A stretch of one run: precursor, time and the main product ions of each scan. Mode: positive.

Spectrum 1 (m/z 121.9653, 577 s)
105.0596:6 121.9656:100

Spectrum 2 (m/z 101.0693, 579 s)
82.0626:4 101.0706:100

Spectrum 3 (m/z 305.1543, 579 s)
177.0871:7 212.2372:8 213.2422:4 219.1251:5 227.1284:6 261.1015:6 273.1540:4 303.0826:6 303.1336:6 305.1547:100

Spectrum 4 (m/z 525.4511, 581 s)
177.1137:4 221.1376:5 238.2543:4 250.2508:25 251.2538:13 262.2518:3 264.2654:10 278.2865:4 282.2800:8 292.0253:5 327.2262:6 395.3240:4 449.4765:4 489.4717:4 496.3946:4 506.4933:15 507.4991:8 508.5135:5 522.5947:10 523.4471:7 523.5941:5 525.4489:100

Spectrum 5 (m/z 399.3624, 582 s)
97.0655:32 109.0636:22 109.0991:7 197.0733:9 199.1450:8 202.1130:7 220.1712:8 239.1186:7 241.2045:7 243.2128:8 256.1277:8 354.1987:8 358.2840:8 397.3079:17 397.3793:5 399.3658:100

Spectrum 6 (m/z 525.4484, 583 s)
84.0797:1 173.1171:1 199.1481:1 203.1855:2 240.2685:2 242.2494:5 245.1425:2 252.2684:2 253.2655:3 266.2860:6 270.2490:2 270.2802:2 284.2939:4 323.1810:1 403.2491:2 407.1734:2 481.0204:1 508.5059:13 509.5090:4 522.4412:2 523.3199:2 525.4512:100

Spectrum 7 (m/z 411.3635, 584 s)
83.0838:7 107.0905:9 109.0631:5 123.0790:6 141.0643:7 151.1488:8 159.1202:7 163.1519:6 200.1985:6 201.1577:6 218.1505:6 255.2091:5 292.1594:8 295.1354:6 352.3148:7 367.2978:7 370.3560:8 393.3532:12 395.4260:9 409.2031:6 409.4197:5 411.3673:100

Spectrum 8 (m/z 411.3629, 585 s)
81.0701:4 83.0835:12 109.0672:6 123.0779:7 135.1019:6 179.0685:8 191.1725:8 193.1308:4 213.1642:5 242.2467:5 271.2174:8 276.2780:12 294.1755:4 299.3102:9 323.1273:5 367.3459:6 409.1221:5 409.2049:7 409.7148:8 411.3690:100

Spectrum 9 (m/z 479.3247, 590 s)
98.9838:7 124.9391:9 147.0795:3 168.0643:3 210.1093:3 245.1421:2 267.1732:5 268.3005:2 280.0419:3 311.1354:8 312.1458:3 352.0090:2 411.2149:2 420.2749:2 431.3593:2 435.3560:6 436.3559:6 451.9942:2 461.4673:3 476.3180:2 477.4645:2 479.3228:100

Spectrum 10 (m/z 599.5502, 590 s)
90.9735:5 115.0847:5 178.0857:5 187.1349:7 200.1286:6 226.9534:9 246.1062:5 250.2545:6 286.2649:5 287.1505:5 299.2714:7 308.2883:6 311.1365:5 331.2042:5 551.5614:7 561.8635:6 566.5515:4 596.4743:5 596.6031:6 597.3011:8 597.5214:10 599.5477:100

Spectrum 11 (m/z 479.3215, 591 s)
85.1053:4 98.9836:14 156.0958:3 165.0952:3 191.1049:4 207.0679:3 217.0853:2 245.2300:4 256.2596:3 257.2340:3 267.1405:4 299.1282:2 311.1429:2 361.1513:3 363.4177:3 381.1380:3 394.4314:2 431.3542:7 432.3591:3 435.3718:3 474.5744:3 479.3247:100

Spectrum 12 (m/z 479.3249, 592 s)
89.0557:4 98.9832:24 109.1014:3 124.9344:10 133.0836:3 142.9500:2 151.0143:2 311.1382:7 352.3708:4 370.3263:3 400.0698:3 418.9958:3 431.3390:4 432.3363:5 435.3562:6 436.3781:6 445.4156:3 465.3874:4 476.2891:3 476.4340:4 477.4177:4 479.3240:100

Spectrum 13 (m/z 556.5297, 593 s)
87.1013:10 124.0865:25 165.0895:15 223.0654:21 224.0781:12 238.8257:12 254.2849:15 266.2803:19 272.2629:23 284.2979:28 285.3008:15 371.1109:10 535.5219:14 538.5220:79 539.5161:15 540.5250:16 553.3056:25 553.3488:20 553.4338:11 554.4354:35 554.8867:14 556.5262:100

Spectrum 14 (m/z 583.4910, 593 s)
80.9451:5 135.1157:6 189.1227:5 194.1167:5 253.2321:6 277.8414:6 280.3034:4 364.3048:5 415.2132:5 472.3745:4 536.5129:5 537.5497:7 563.4916:5 564.5392:5 566.4510:6 567.5488:7 580.5267:10 581.2841:11 581.3253:10 581.3896:5 581.4387:10 583.4919:100

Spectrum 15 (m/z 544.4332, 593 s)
98.9886:7 111.0914:5 158.9627:4 165.0894:13 167.0696:4 179.1255:5 189.0779:5 190.0932:4 203.1087:4 203.1419:4 225.9935:4 232.1396:9 278.1317:7 308.0987:8 375.8321:10 413.3257:5 479.3246:28 481.2348:5 498.4324:7 501.2345:6 542.4734:16 544.4379:100

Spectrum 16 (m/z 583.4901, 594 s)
134.1078:3 184.8960:2 195.1199:2 252.2636:4 280.2993:2 285.1433:2 287.2768:2 327.3056:2 330.9250:2 393.4637:2 435.3595:3 524.5018:2 537.5419:3 540.4322:2 565.5361:3 566.4971:3 580.6022:2 581.2372:3 581.3510:4 581.4285:3 581.4671:3 583.4888:100

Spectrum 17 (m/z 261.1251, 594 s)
147.0535:76 147.0690:100 174.0533:74 175.0594:97 178.0986:56 179.8730:53 189.0891:59 259.2562:65

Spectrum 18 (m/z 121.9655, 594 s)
103.9641:8 121.9653:100

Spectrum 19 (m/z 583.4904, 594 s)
218.9251:1 235.1134:1 239.1166:1 245.1442:1 284.2655:1 298.3119:1 384.2287:1 413.0120:1 437.4222:1 486.7648:2 521.3032:1 523.2980:1 537.5405:1 543.2184:1 546.8011:1 566.5659:1 569.4954:1 580.6066:1 581.2889:2 581.3353:1 581.4518:2 583.4907:100

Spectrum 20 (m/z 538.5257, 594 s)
101.0722:31 110.0717:8 121.1018:10 201.1594:10 253.2739:16 256.2627:8 264.2659:100 265.2732:39 281.2583:8 282.2797:28 285.0071:8 311.3079:9 477.3298:8 478.3045:9 479.3190:26 503.4937:18 520.5083:82 521.5198:31 535.3259:15 535.4391:24 536.3818:13 536.4364:36

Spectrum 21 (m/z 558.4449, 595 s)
115.0713:17 127.1439:15 145.1050:16 165.0904:76 185.1538:15 187.1228:21 190.0983:16 203.1057:14 211.9858:15 223.0715:24 242.2840:21 244.1779:16 254.2436:17 256.2718:16 267.2157:24 282.2847:14 300.1994:16 475.7779:18 538.5104:26 543.3844:16 556.3846:19 558.4500:100

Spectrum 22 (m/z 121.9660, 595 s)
82.0674:5 103.9579:6 121.9662:100

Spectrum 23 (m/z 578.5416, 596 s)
83.0842:17 87.0408:18 99.1184:19 135.1128:17 235.0918:19 253.2857:40 254.2866:19 265.2608:23 268.2347:19 280.2626:19 310.3109:23 311.3336:35 369.3789:28 397.0106:17 452.3911:17 534.4851:19 562.5226:36 574.2789:22 575.4087:100 575.5140:31 576.4183:69 576.5524:23

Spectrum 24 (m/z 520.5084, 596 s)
86.0187:4 102.0768:4 139.1472:3 236.2348:5 252.2680:14 264.2686:100 265.2747:19 282.2803:12 283.2874:8 378.3039:3 479.2903:3 479.3290:19 480.3492:6 490.5035:3 491.4882:4 502.2146:3 502.5132:9 503.5004:5 517.3093:5 517.3396:7 517.4531:3 520.5143:60

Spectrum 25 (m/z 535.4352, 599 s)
95.0824:1 101.0732:1 236.2401:3 247.2432:1 249.0152:1 252.2691:9 253.2710:2 264.2697:100 265.2716:9 282.2820:12 490.4982:2 502.5001:8 520.4196:2 520.5100:54 521.5135:10 532.3545:1 533.4568:1 535.4366:12

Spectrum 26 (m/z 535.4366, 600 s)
95.0724:4 101.0701:17 107.0875:4 176.1105:4 236.2382:4 237.1377:4 252.2653:7 253.2786:4 264.2706:100 265.2691:9 282.2843:6 292.3149:4 307.2762:4 502.5059:18 508.5710:4 520.5134:42 521.5077:11 532.3628:6 533.3504:6 533.3906:8 533.4447:11 535.4351:45

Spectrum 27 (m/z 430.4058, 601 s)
81.0581:9 83.0850:8 121.1019:10 123.1205:9 131.0893:11 161.1346:23 163.1124:8 165.0920:25 179.1782:7 181.0685:12 215.1786:8 217.1938:8 235.2299:7 256.2526:8 262.1817:8 262.2465:9 281.1465:10 298.2646:7 332.3018:8 397.3860:11 428.3030:24 430.4069:100

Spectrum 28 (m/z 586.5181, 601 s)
81.0313:7 101.0691:9 152.0806:8 166.0970:12 219.0712:5 276.2087:7 278.2878:5 312.9517:8 412.2949:9 423.0116:5 454.2119:8 465.2522:6 548.5404:6 582.1953:5 582.8741:10 583.2691:12 583.3683:6 583.4885:100 584.3099:6 584.4930:67 584.5781:6 586.5131:97

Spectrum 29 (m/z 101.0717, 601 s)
100.0742:10 100.1118:5 101.0706:100 101.1064:4 101.1375:2

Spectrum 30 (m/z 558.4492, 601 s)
96.9291:10 124.0870:6 125.0797:6 126.1126:7 135.1181:6 165.0884:6 165.1073:6 167.0853:8 178.0781:6 188.0865:7 282.2309:8 292.1555:11 294.2747:7 407.3093:6 416.3365:8 429.3697:9 508.5340:7 515.3212:13 515.4261:7 556.3636:9 556.5021:10 558.4485:100

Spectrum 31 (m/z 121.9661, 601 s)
84.0821:2 107.0606:3 121.9661:100

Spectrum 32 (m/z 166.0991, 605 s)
83.0587:3 84.0606:2 85.0383:2 121.0591:2 124.0865:63 125.0688:2 125.0897:7 125.1090:2 126.0869:3 148.0912:3 149.1106:2 159.0645:2 166.0979:100

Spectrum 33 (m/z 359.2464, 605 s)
155.0175:3 268.3006:5 273.1294:3 299.1053:5 313.1965:3 315.1149:4 357.1856:7 357.2667:23 359.2422:100

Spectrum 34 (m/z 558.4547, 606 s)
85.0379:5 87.0444:10 124.0874:4 157.1243:3 165.0888:8 177.0760:4 177.1205:5 178.0826:4 213.0712:4 214.0759:4 218.9207:4 246.1459:6 264.1196:5 285.2683:5 292.1519:5 429.3713:5 512.4485:7 515.3213:10 519.2884:6 541.2905:5 556.4064:9 558.4525:100

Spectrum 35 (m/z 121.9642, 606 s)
95.0640:5 121.9662:100

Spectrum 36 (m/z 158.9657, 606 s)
90.9772:100 117.0640:6

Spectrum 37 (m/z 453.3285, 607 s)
80.9515:23 98.9832:23 116.0519:25 137.0319:28 142.9383:28 158.9668:28 166.1021:24 187.0355:100 188.0359:31 189.1297:30 214.0909:23 216.9193:32 233.0281:25 268.1708:23 328.1369:25 379.2126:26 412.9739:29 414.9778:32 435.3583:23 450.3869:33 451.2099:38 451.4113:58

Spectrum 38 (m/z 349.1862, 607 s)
87.9770:6 224.0951:7 280.9137:6 311.1237:8 332.3022:7 347.1573:8 347.3402:27 349.1836:100

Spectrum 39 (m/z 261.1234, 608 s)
90.9764:38 146.0590:71 150.0685:51 175.0590:44 176.0370:100 203.1010:96 209.9124:67 242.1573:58 257.7673:73

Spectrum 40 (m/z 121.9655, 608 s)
76.8068:5 103.9582:6 121.9665:100

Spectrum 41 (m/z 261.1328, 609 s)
90.9775:6 124.0896:5 126.0254:5 145.0794:5 158.1375:8 171.1297:4 175.0620:15 220.1473:7 230.1367:4 236.0831:3 245.0814:3 259.1094:4 259.2144:6 261.1320:100

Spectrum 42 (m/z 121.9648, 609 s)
121.9660:100 122.0567:5 122.0948:19

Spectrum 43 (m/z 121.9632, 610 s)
83.0589:6 105.0684:6 121.9657:100

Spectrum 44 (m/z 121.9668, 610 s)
79.0531:6 103.9541:7 121.9657:100

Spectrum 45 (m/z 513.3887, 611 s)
80.9461:36 148.0062:35 201.1866:26 205.1068:41 258.9915:28 263.9536:32 265.2373:41 266.2580:39 283.1787:36 283.2658:36 305.1542:30 315.2855:36 316.0826:33 363.1367:45 457.3418:29 467.3197:26 510.2644:35 510.3658:43 511.2010:38 511.2693:49 511.3883:85 513.3932:100

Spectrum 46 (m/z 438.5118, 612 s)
98.9836:100 100.9893:15 116.9965:15 133.0870:16 152.0024:13 155.9671:19 186.2183:18 218.9087:10 267.1743:12 268.9947:21 303.2693:14 304.9778:14 319.1954:11 321.1619:14 338.0475:10 390.1293:15 396.4286:17 423.3692:15 433.7512:15 436.2722:11 436.3916:14 436.6894:14

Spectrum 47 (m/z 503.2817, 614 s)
165.0927:4 190.0954:6 371.1420:4 399.2157:5 404.1907:5 434.8032:5 437.1862:9 440.9405:4 483.4035:5 497.8239:6 500.3032:5 500.4598:6 501.3220:12 501.3641:26 501.5011:4 503.2835:100

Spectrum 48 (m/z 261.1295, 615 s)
147.0615:7 158.9627:6 175.0603:14 186.0848:12 188.0669:7 204.0837:9 261.1287:100

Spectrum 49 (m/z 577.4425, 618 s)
117.0955:8 140.0708:6 157.1176:6 167.0695:9 183.1759:10 203.1766:6 217.1082:6 233.1146:7 275.1612:7 356.2602:6 436.3890:12 442.3990:11 454.4074:14 535.2665:5 558.4511:6 562.4741:5 574.3663:9 574.5167:11 574.9038:7 575.4193:38 575.5100:8 577.4396:100

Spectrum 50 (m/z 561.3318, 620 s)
123.0972:7 125.0907:4 162.0681:4 165.0956:19 176.0847:6 263.2347:4 303.2276:5 310.3119:4 411.2677:4 457.2844:5 495.3425:7 515.3121:7 516.3320:5 519.2560:5 546.3612:6 558.4534:33 559.1202:5 559.3815:57 559.4590:14 559.5181:14 559.5941:4 561.3254:100

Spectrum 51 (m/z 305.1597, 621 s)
80.0532:49 91.0521:100 123.1129:36 140.0831:45 151.0095:47 178.1662:25 190.0172:78 212.1984:37 212.2324:85 214.2372:26 237.0398:30 237.0670:30 240.2676:36 257.9962:30 303.1420:23

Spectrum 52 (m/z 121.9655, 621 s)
108.9471:3 121.9670:100

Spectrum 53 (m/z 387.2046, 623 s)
97.1010:5 101.0673:4 163.1498:5 166.0815:7 168.0458:4 227.0917:5 296.3333:5 317.2196:3 326.1511:4 329.2426:3 351.0929:4 371.1613:5 385.1360:6 385.2297:4 385.2597:6 385.2897:20 385.3629:7 385.4457:4 387.1993:100

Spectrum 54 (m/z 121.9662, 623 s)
121.9665:100 122.0954:23 122.4266:3

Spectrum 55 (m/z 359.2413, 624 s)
87.9778:9 107.0877:8 207.1030:6 219.1713:8 240.2635:16 240.9864:5 253.1204:7 259.2961:12 261.1243:7 298.9764:6 302.1163:7 312.1890:12 315.0545:9 315.2145:9 317.0320:7 321.2539:8 340.3004:6 340.3319:6 354.1732:7 357.1883:17 357.2570:22 359.2426:100

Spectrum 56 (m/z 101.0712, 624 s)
83.1190:5 101.0706:100

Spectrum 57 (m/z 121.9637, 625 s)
121.8908:2 121.9669:100 122.0966:21

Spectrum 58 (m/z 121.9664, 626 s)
82.0647:2 103.9572:2 106.0675:3 108.9451:3 121.9660:100

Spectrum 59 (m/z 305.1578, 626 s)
87.9758:4 113.0606:4 125.0343:6 139.0737:4 159.0783:4 165.1606:4 168.0370:3 168.0583:3 170.0236:4 212.2366:4 258.0020:5 301.7787:5 303.1474:5 303.3146:3 305.1565:100

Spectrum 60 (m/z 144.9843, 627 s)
121.9664:100 122.9695:2 123.9638:3 131.9622:20 144.9814:24

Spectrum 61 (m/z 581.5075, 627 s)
126.0928:8 191.1385:5 195.1430:6 210.8095:5 221.1352:5 249.2471:5 264.2708:15 282.2807:15 341.3604:8 362.2926:5 410.7305:6 438.4174:9 439.3988:13 456.4216:52 457.4357:14 459.4266:5 521.3026:7 537.5348:7 563.4837:8 579.3954:5 579.6007:5 581.5080:100

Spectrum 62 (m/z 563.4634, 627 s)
98.0932:5 128.1057:5 137.1344:7 165.0894:17 221.0960:7 226.9553:5 233.0970:6 310.3110:6 327.3394:6 356.7229:5 515.3339:13 516.3185:8 517.3445:5 518.3603:6 525.8815:5 560.4152:9 560.5186:19 561.2291:7 561.3249:100 561.3843:20 561.5262:6 563.4638:54

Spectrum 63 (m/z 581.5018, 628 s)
87.0409:7 87.9254:6 126.0963:9 149.1361:5 168.0675:5 264.2683:11 282.2808:6 313.3348:5 334.6935:5 341.3428:5 386.3820:5 443.4095:6 456.4218:100 457.4275:36 458.4226:5 459.4365:8 500.8189:5 560.5461:12 563.4995:6 578.4804:5 579.5686:11 581.5031:96

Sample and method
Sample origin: Homo sapiens
MS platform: maXis
Study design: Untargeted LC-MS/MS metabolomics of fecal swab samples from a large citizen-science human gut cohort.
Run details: clinical group: unhealthy (not otherwise specified); extract: 90% ethanol, resuspended in 50% methanol; material: feces
Project: AmericanGut3K dataset
